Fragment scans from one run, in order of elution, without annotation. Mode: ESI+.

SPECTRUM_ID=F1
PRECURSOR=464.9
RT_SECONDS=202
108.0 50
144.9 49
215.1 58
281.9 54
290.9 49
332.9 53
335.0 60
336.8 48
360.4 66
368.9 100
379.3 62
392.2 50
403.1 48
404.8 53
410.6 49
410.8 53
419.8 49
419.9 50
421.6 49
424.3 51
446.9 70
450.9 51
END

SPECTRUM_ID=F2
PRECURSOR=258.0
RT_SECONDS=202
157.0 22
163.0 17
193.2 21
201.4 19
205.2 21
211.9 23
214.9 19
216.9 72
219.9 20
219.9 21
223.9 22
225.0 23
227.6 20
232.9 26
234.4 19
235.0 100
236.0 21
237.0 20
240.9 19
252.9 28
256.5 21
258.0 28
END

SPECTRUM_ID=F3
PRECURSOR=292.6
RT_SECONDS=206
152.6 21
157.7 24
209.2 21
226.6 21
240.0 32
241.9 22
244.1 21
249.0 22
250.9 21
251.9 20
253.6 100
254.1 24
255.1 24
260.6 20
261.0 21
265.1 21
269.1 21
273.1 20
273.6 21
283.6 46
290.4 21
290.9 21
END

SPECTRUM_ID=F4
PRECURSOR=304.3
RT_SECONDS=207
194.9 25
202.9 23
222.0 26
225.4 28
228.1 28
233.9 23
234.4 28
241.0 26
255.6 23
260.9 28
266.4 30
267.9 31
270.4 23
271.4 23
271.9 23
286.9 30
287.1 31
290.9 26
291.9 26
294.2 23
295.9 31
304.3 100
END

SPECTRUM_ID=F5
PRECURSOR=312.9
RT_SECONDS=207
137.1 31
178.1 29
182.9 32
192.9 29
227.1 33
237.2 28
253.6 40
253.8 31
254.7 31
258.4 37
261.9 29
264.9 33
272.4 39
276.9 43
277.4 35
281.9 30
293.9 29
294.9 100
295.9 41
303.4 31
308.9 42
312.9 69
END

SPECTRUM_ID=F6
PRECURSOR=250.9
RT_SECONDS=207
118.6 33
128.9 30
134.9 29
165.9 38
180.9 34
181.6 38
181.9 34
185.9 34
198.9 47
201.5 29
203.9 41
209.9 37
210.4 41
212.9 51
216.9 100
224.9 37
230.9 56
233.4 34
234.9 80
235.0 33
236.0 41
240.0 37
END

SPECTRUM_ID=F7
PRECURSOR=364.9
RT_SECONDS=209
192.4 57
239.9 67
263.1 56
264.9 59
292.9 59
302.2 59
302.9 60
304.9 58
312.9 64
313.3 57
314.9 64
316.9 63
323.9 60
327.6 62
330.9 57
336.9 55
336.9 57
341.6 62
342.2 91
344.4 62
349.2 75
363.2 100
END

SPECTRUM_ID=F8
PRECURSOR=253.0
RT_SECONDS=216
111.1 15
143.6 18
146.0 18
178.9 14
198.9 59
199.9 16
201.5 16
214.9 17
216.7 16
216.9 15
217.9 24
219.6 18
229.9 15
230.9 36
231.9 25
232.9 18
233.9 20
235.0 100
236.0 20
236.3 15
239.6 16
253.0 34
END

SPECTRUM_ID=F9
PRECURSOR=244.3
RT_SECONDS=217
174.5 15
184.0 14
189.1 18
191.9 20
192.0 16
200.4 15
203.0 14
203.1 16
203.6 14
204.9 16
204.9 16
206.1 18
209.6 13
212.9 15
218.6 16
221.9 14
222.9 16
224.0 15
234.9 16
236.1 18
240.9 16
244.3 100
END

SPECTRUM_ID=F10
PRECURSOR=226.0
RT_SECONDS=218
102.1 23
131.0 23
135.4 30
139.0 51
146.1 24
146.9 23
157.0 33
164.5 22
167.0 31
175.0 24
184.0 31
184.9 27
185.0 100
185.0 25
194.4 30
195.0 26
200.9 46
201.4 26
204.4 24
208.0 33
214.5 25
217.9 25
END

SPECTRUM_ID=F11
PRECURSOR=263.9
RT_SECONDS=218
153.0 30
157.4 27
166.9 28
180.9 42
183.9 29
184.0 29
185.9 29
187.9 31
198.0 31
213.4 31
216.9 25
218.7 36
219.9 26
222.1 32
224.4 27
226.9 29
228.9 31
230.9 29
236.9 26
243.9 27
244.9 100
245.9 28
END

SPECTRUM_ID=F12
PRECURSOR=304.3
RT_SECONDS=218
101.4 2
104.0 2
105.7 2
108.1 2
110.1 2
118.1 2
140.0 2
169.1 2
214.9 2
256.3 11
257.3 3
262.9 2
263.9 2
272.8 2
274.9 2
285.4 2
286.9 2
291.9 2
292.4 2
292.9 2
304.3 100
304.3 2
END

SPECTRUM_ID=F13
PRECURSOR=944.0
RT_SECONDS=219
133.8 4
361.7 4
605.6 10
613.2 14
627.1 4
726.9 32
799.2 9
811.6 13
812.6 17
821.2 25
823.8 46
838.7 24
850.7 19
852.7 23
853.1 24
860.7 35
903.7 24
944.0 100
END

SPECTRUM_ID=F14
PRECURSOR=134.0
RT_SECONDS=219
131.1 61
132.1 80
134.0 100
END

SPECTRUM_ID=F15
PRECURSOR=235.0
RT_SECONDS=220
135.1 39
142.0 28
160.9 32
162.0 29
169.9 29
173.9 31
175.0 31
182.9 34
186.9 26
194.9 26
198.9 46
199.4 27
200.9 31
207.1 35
213.9 34
214.4 37
216.9 100
221.9 34
230.9 34
232.9 56
233.0 30
235.0 100
END

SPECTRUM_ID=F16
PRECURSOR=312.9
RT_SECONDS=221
140.9 36
169.8 44
223.9 44
233.2 37
242.9 41
250.9 42
251.9 36
258.6 39
273.4 41
275.6 41
276.9 100
281.4 41
283.4 37
290.9 46
292.4 40
292.4 45
293.0 40
294.4 39
294.9 83
295.9 55
300.4 42
312.9 50
END

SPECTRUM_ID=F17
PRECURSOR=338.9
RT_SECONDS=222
172.9 54
188.1 56
203.9 54
212.1 57
222.0 49
263.2 59
276.9 60
277.2 48
278.9 48
282.9 52
289.9 63
294.9 51
295.9 53
296.9 51
299.9 100
300.2 59
304.1 49
306.9 53
310.9 49
319.9 55
330.9 51
337.2 55
END

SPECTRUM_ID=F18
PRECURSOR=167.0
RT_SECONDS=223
107.0 19
118.0 9
126.0 100
127.5 21
133.1 18
134.0 22
144.0 27
146.0 13
147.0 14
148.0 19
156.0 22
157.0 20
162.0 7
167.0 12
167.1 7
END

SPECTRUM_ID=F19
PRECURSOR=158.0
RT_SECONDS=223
103.0 34
104.0 29
107.0 22
107.0 60
107.6 23
116.0 27
117.0 37
125.0 20
125.0 28
134.0 100
134.9 27
135.0 32
136.2 15
136.5 28
141.0 34
143.0 17
144.2 10
147.0 27
153.0 25
153.0 4
158.2 24
END

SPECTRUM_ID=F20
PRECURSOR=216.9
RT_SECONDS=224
153.0 43
153.1 53
155.9 48
162.0 48
173.9 55
174.9 52
175.0 49
175.4 72
176.0 62
181.1 48
182.9 44
184.9 46
189.0 47
191.9 47
193.9 48
196.0 52
200.9 100
206.4 85
210.0 57
212.9 62
214.8 48
217.1 47
END

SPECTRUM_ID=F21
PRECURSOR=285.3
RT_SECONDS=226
137.1 47
167.1 46
183.0 39
192.6 38
202.0 42
205.4 46
231.9 38
233.9 42
236.9 41
244.9 100
251.9 46
251.9 50
252.0 47
260.9 49
260.9 53
261.0 51
261.4 42
261.9 56
262.4 43
269.9 53
269.9 47
285.2 56
END

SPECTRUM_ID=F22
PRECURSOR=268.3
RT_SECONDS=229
120.1 43
148.0 47
179.4 42
193.4 41
198.9 41
204.9 45
216.4 45
221.9 57
223.1 41
228.9 100
229.1 42
231.9 58
235.1 45
236.8 49
243.9 59
244.9 40
248.9 43
249.0 54
249.9 49
255.9 42
256.4 52
268.7 40
END

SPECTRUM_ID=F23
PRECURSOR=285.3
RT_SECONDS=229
105.1 31
133.1 29
204.9 29
214.9 31
222.9 35
235.0 30
235.1 29
236.9 28
242.9 31
243.4 31
244.9 100
251.0 36
251.9 62
258.3 33
260.9 40
261.4 33
263.4 29
268.0 45
269.9 43
270.4 40
283.0 32
285.3 49
END

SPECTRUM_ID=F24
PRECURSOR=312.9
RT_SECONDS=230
179.0 35
183.9 32
186.9 38
190.9 33
214.9 39
233.5 36
234.9 41
247.4 33
251.9 34
258.9 35
269.9 39
276.9 100
285.1 38
290.9 35
290.9 35
292.0 41
292.4 34
294.9 99
299.9 37
312.9 37
312.9 51
312.9 33
END

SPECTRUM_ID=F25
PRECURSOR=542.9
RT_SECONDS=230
164.5 35
332.9 35
352.9 36
364.9 42
387.9 36
393.8 36
403.5 37
410.8 55
428.9 39
447.9 59
462.8 37
464.3 42
468.3 37
480.5 46
481.0 83
494.3 42
495.8 35
498.5 100
507.5 61
509.5 38
522.8 35
523.8 35
END

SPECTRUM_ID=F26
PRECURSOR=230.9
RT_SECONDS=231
121.0 50
144.0 47
146.9 49
148.9 50
157.9 46
159.9 59
164.9 67
167.0 38
172.4 58
178.0 43
186.6 56
188.0 50
190.9 59
194.9 39
200.9 100
202.9 44
206.0 48
210.0 55
212.9 52
217.4 38
227.6 45
229.1 54
END

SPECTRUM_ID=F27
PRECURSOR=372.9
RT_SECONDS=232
205.0 34
208.9 38
267.9 33
268.3 32
269.9 35
270.8 37
298.9 45
308.9 39
326.4 45
329.9 42
330.4 40
330.9 39
332.9 39
333.0 35
336.9 38
345.5 44
350.0 41
350.9 44
352.9 54
354.9 100
355.9 34
364.2 52
END

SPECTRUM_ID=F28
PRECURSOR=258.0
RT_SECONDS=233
118.5 32
140.9 30
151.1 35
164.9 43
165.4 33
166.6 33
172.9 42
175.0 31
198.9 60
199.9 31
216.9 91
229.1 39
230.9 39
233.0 33
234.9 100
235.9 40
240.9 41
247.4 35
248.9 36
253.0 53
256.1 40
258.0 49
END

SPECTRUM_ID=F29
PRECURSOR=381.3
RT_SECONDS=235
232.9 30
270.9 32
281.9 31
288.9 30
292.9 34
302.9 30
309.9 35
312.9 36
316.8 36
319.1 31
322.9 33
325.0 31
331.2 32
333.2 39
336.9 36
340.4 32
343.5 44
352.9 34
369.9 31
378.9 42
381.3 100
381.3 35
END

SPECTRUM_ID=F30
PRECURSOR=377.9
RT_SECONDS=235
269.9 73
279.9 82
294.0 73
301.4 87
304.4 78
308.4 77
314.9 85
316.3 70
318.9 98
320.4 100
320.9 68
325.9 77
327.9 97
329.1 75
330.4 93
335.9 78
347.4 80
348.9 80
356.2 95
372.9 72
373.9 68
378.3 78
END

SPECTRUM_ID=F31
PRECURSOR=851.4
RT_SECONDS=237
187.0 3
207.0 3
253.7 3
302.8 3
347.4 3
375.8 3
400.7 3
436.8 3
437.0 4
437.1 3
437.2 100
437.3 3
438.2 19
438.3 3
439.2 14
440.2 4
455.2 3
594.8 3
641.9 4
662.7 2
714.7 3
737.7 4
END

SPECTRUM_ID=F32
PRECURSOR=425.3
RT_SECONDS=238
215.2 40
281.8 46
300.9 45
308.9 45
314.2 36
318.9 36
320.9 35
321.4 36
330.4 39
334.9 42
339.4 46
339.9 37
339.9 42
354.9 35
358.7 40
362.9 44
366.9 36
391.4 39
398.5 42
399.9 40
425.3 100
425.3 48
END

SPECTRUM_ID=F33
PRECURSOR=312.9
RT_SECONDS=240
146.3 28
178.5 25
201.1 25
207.9 29
214.9 28
233.9 37
234.9 30
240.8 25
247.9 28
251.9 23
252.9 25
258.9 30
259.9 26
260.9 25
261.9 25
276.9 48
294.8 25
294.9 100
295.0 26
296.9 25
312.9 26
312.9 53
END

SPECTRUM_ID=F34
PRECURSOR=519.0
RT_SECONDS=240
109.1 31
139.0 31
255.5 25
289.7 31
302.9 28
367.5 34
386.0 31
390.9 23
392.8 30
398.8 29
426.3 29
427.3 57
438.8 29
454.9 28
457.8 25
458.1 40
474.9 25
478.2 23
479.2 33
488.0 23
498.5 37
507.5 100
END

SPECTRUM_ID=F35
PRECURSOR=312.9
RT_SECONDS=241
203.9 26
254.4 28
256.4 34
258.9 31
264.9 32
268.3 36
268.9 28
269.9 27
276.9 99
279.4 35
280.4 27
281.4 26
283.9 34
288.4 29
291.9 26
294.9 100
297.4 32
299.9 28
302.9 34
308.9 40
312.9 65
313.3 34
END

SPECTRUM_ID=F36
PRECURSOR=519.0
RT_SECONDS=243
143.0 24
151.4 32
252.9 24
396.2 28
397.8 26
404.2 33
420.9 28
449.8 34
456.4 33
462.8 41
463.1 30
464.2 33
472.8 26
478.0 32
480.9 26
482.8 25
498.5 100
498.8 38
499.9 26
500.8 26
507.5 28
519.0 26
END

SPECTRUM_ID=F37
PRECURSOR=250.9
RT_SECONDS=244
105.0 25
122.0 18
149.1 22
173.9 19
195.0 19
198.9 28
200.9 19
204.4 18
205.4 24
212.9 37
216.9 53
217.9 19
228.1 23
230.4 27
233.9 18
235.0 100
238.5 23
239.9 18
240.0 18
240.0 19
243.1 19
243.2 18
END

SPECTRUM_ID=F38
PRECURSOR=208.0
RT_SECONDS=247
132.4 36
139.0 32
148.9 30
150.9 31
153.0 43
155.5 41
157.0 35
157.9 63
158.0 32
161.0 35
164.4 43
167.0 47
167.6 33
175.0 84
177.1 34
183.0 32
183.9 34
184.1 31
185.0 100
187.5 30
194.0 37
202.1 31
END

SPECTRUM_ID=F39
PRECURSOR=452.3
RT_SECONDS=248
235.1 32
240.9 33
253.6 55
289.9 50
292.9 33
311.3 49
312.3 44
326.8 41
341.2 33
347.6 32
360.3 48
374.9 34
378.4 32
383.5 38
388.2 34
402.9 32
403.0 37
407.2 32
414.9 32
415.9 36
434.3 44
452.3 100
END

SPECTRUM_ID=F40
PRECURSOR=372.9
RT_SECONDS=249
177.3 23
197.1 20
291.4 20
304.9 20
312.4 32
313.9 30
316.9 22
318.9 21
326.9 21
328.4 21
329.9 24
335.4 25
336.9 23
337.9 20
341.9 21
344.9 21
346.9 25
348.9 21
352.9 21
354.9 100
355.0 25
356.9 26
END

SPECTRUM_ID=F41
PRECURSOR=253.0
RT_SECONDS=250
118.9 18
190.9 22
198.9 21
203.9 20
212.9 24
213.9 24
216.9 71
217.9 26
222.1 20
222.4 19
222.9 31
223.4 20
228.9 19
229.0 19
230.1 19
233.9 19
235.0 100
236.0 21
237.0 27
237.0 19
249.9 19
253.0 41
END

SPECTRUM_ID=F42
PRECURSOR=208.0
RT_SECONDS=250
102.5 33
111.2 28
123.1 31
126.0 35
139.0 30
157.9 27
166.5 41
167.0 32
167.0 28
175.0 35
180.5 30
184.0 28
184.4 36
185.0 100
186.0 32
187.5 33
190.9 55
194.0 35
194.9 33
195.0 27
203.0 28
205.9 29
END

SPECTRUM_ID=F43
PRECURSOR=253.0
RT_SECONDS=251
101.2 15
147.2 18
164.9 15
170.7 17
182.9 21
198.9 73
200.9 18
206.0 17
212.6 17
216.9 94
219.9 17
221.9 18
230.9 19
232.9 16
233.0 17
234.9 100
236.0 28
236.9 17
239.9 18
240.9 18
251.1 17
253.0 27
END

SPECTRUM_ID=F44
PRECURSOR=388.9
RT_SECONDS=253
101.5 60
282.9 69
290.9 57
292.5 58
300.9 76
301.4 74
303.4 54
318.9 98
320.9 57
326.4 53
326.6 55
326.9 51
328.9 100
336.9 54
336.9 74
346.9 55
348.9 57
356.0 51
358.4 71
359.9 54
366.9 56
387.1 55
END

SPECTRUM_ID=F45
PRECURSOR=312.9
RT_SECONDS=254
133.2 23
175.9 28
198.9 26
202.9 25
226.0 30
232.9 29
242.9 24
251.0 26
276.9 100
277.9 26
278.9 28
283.4 46
288.9 25
290.2 30
291.4 26
292.9 26
294.9 62
296.9 33
300.9 25
303.9 24
308.9 25
312.9 31
END

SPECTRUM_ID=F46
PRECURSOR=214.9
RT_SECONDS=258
95.1 29
126.0 41
126.7 39
128.1 30
144.0 27
164.0 28
164.9 30
166.9 40
170.9 39
173.9 36
174.5 46
179.1 30
182.9 80
183.9 44
184.9 32
186.9 53
190.0 30
191.9 36
192.0 34
198.9 31
200.9 100
210.0 34
END

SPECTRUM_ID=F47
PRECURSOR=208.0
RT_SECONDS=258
99.0 40
121.0 34
122.0 44
123.0 36
139.0 33
140.9 44
144.0 44
147.4 45
148.5 40
157.0 45
167.0 100
168.9 36
176.0 95
183.1 34
185.0 91
185.0 34
187.5 36
188.1 39
188.1 34
194.0 37
202.0 38
204.1 44
END

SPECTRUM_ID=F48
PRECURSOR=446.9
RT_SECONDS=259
193.1 46
261.0 37
272.4 45
290.9 42
297.9 64
323.8 45
329.9 45
330.4 48
345.2 35
357.9 49
361.5 56
366.9 44
374.0 53
403.9 36
404.5 36
407.9 37
411.3 42
412.9 42
414.9 100
423.2 34
427.9 34
428.2 37
END

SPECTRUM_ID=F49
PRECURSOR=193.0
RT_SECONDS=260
101.4 46
107.9 40
108.9 32
109.0 47
131.0 40
133.1 34
134.9 45
136.9 25
146.0 48
147.0 40
149.9 60
153.0 53
160.0 62
162.9 39
165.1 14
169.0 100
173.9 53
180.9 22
183.4 54
189.2 16
189.5 46
193.1 48
END

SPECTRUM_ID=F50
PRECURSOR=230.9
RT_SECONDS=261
135.9 54
146.0 48
157.9 58
162.9 49
166.9 61
173.4 53
173.9 46
177.6 66
186.0 49
186.6 58
190.9 46
192.0 53
193.0 50
194.9 47
194.9 56
202.0 52
208.4 100
212.9 49
214.4 60
214.9 86
217.4 59
223.9 48
END

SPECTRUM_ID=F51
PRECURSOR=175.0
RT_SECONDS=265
107.8 24
116.9 25
121.1 23
125.7 28
127.9 29
134.0 26
135.8 22
137.0 24
139.0 32
142.5 26
152.9 23
157.0 42
158.0 23
158.0 24
159.1 23
160.0 22
162.0 25
162.0 22
164.0 39
171.0 25
173.1 24
175.0 100
END

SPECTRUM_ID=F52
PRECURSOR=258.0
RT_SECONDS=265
145.6 17
157.9 23
169.0 15
173.9 17
182.9 17
185.5 20
194.9 18
195.0 15
197.0 14
197.9 17
198.9 37
211.5 18
214.9 15
215.9 27
216.9 26
217.9 21
232.9 27
235.0 100
235.0 20
249.9 19
253.0 22
258.0 21
END

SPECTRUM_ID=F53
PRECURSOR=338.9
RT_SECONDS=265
135.7 51
143.0 43
224.9 42
224.9 59
258.9 46
258.9 54
268.9 51
273.4 56
275.0 42
278.9 58
290.9 80
291.4 100
295.9 63
296.5 52
296.9 96
299.2 78
308.9 55
309.2 48
312.9 60
318.3 55
331.2 46
332.9 52
END

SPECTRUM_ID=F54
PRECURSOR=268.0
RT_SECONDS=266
113.1 48
119.1 54
157.0 48
178.1 47
180.9 46
203.1 51
203.9 54
210.9 51
210.9 47
216.9 51
221.9 55
226.0 55
231.9 47
235.0 50
237.9 100
245.9 55
247.4 63
251.9 74
253.9 56
255.1 53
255.4 74
261.0 47
END

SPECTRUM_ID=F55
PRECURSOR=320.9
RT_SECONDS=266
122.1 73
213.4 56
235.4 47
236.9 49
254.9 55
257.2 54
260.9 51
262.1 63
264.9 66
277.0 56
279.4 58
282.1 46
290.4 56
290.9 100
291.4 60
291.9 51
299.9 49
300.4 69
306.9 47
308.9 95
311.1 49
315.4 57
END

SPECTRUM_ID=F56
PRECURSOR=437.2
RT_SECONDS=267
259.8 35
320.9 44
333.9 35
341.3 36
342.8 36
343.4 42
352.9 44
359.9 41
368.2 41
368.9 42
374.1 35
376.9 43
378.9 46
380.5 36
386.3 40
399.3 45
402.0 35
405.2 38
415.0 39
434.2 36
437.1 36
437.2 100
END

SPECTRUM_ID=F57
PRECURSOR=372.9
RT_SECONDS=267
250.9 25
262.0 22
269.9 29
281.9 24
297.9 37
301.4 24
309.1 31
318.2 24
318.9 49
320.9 25
329.9 31
336.9 58
338.2 25
346.9 27
347.9 24
351.0 23
351.4 23
354.9 100
362.1 24
363.6 34
372.9 34
373.2 25
END

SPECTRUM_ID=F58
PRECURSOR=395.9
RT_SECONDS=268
163.7 55
175.1 56
177.0 48
223.9 53
230.9 43
254.9 52
295.9 64
306.3 50
311.5 50
319.4 49
322.8 50
339.9 61
342.4 68
346.9 47
352.9 43
354.9 56
356.9 53
356.9 48
359.9 50
365.2 47
377.9 100
379.9 44
END

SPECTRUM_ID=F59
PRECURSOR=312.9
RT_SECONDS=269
112.9 38
209.7 31
215.9 33
221.2 35
232.9 31
246.0 31
258.9 55
260.9 47
264.9 32
276.9 78
277.9 32
278.9 34
279.0 33
290.9 34
294.9 100
295.0 38
295.9 43
300.4 52
302.4 34
309.9 43
311.3 39
312.9 96
END

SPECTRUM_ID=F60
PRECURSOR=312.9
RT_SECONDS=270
109.5 38
201.9 31
203.9 28
214.9 36
216.9 26
244.0 27
244.4 31
255.5 28
258.9 49
259.4 27
260.8 42
260.9 31
261.4 29
263.9 31
273.9 29
276.9 63
278.9 33
282.4 28
294.9 100
296.9 27
298.4 33
312.9 58
END

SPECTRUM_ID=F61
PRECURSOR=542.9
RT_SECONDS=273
224.9 27
283.9 30
343.4 26
388.2 26
392.8 28
394.8 28
429.9 38
444.8 27
446.9 40
447.9 38
452.0 26
464.9 41
466.9 38
480.5 29
481.6 37
498.5 54
498.6 40
503.8 30
507.5 100
517.0 27
521.9 29
530.5 29
END

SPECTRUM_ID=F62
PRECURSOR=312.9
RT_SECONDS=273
105.0 38
118.1 31
206.9 31
212.4 47
212.9 31
243.9 41
247.4 40
251.9 31
252.4 31
254.9 31
258.9 70
270.4 41
276.9 92
276.9 32
278.9 81
283.9 35
290.9 96
293.9 36
294.9 100
295.9 35
306.9 39
312.9 37
END

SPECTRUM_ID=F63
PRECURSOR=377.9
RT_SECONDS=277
96.1 50
232.9 52
236.1 45
263.9 44
275.8 52
282.9 53
297.8 54
320.9 53
323.2 63
335.0 63
338.9 100
343.9 60
352.4 44
352.9 46
354.2 60
355.4 44
359.4 44
361.1 45
362.9 57
364.3 48
366.9 52
377.9 46
END

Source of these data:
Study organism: Montastraea annularis
Mass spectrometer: maXis
Method: maXis
Dataset: M annularis microbial community isolates
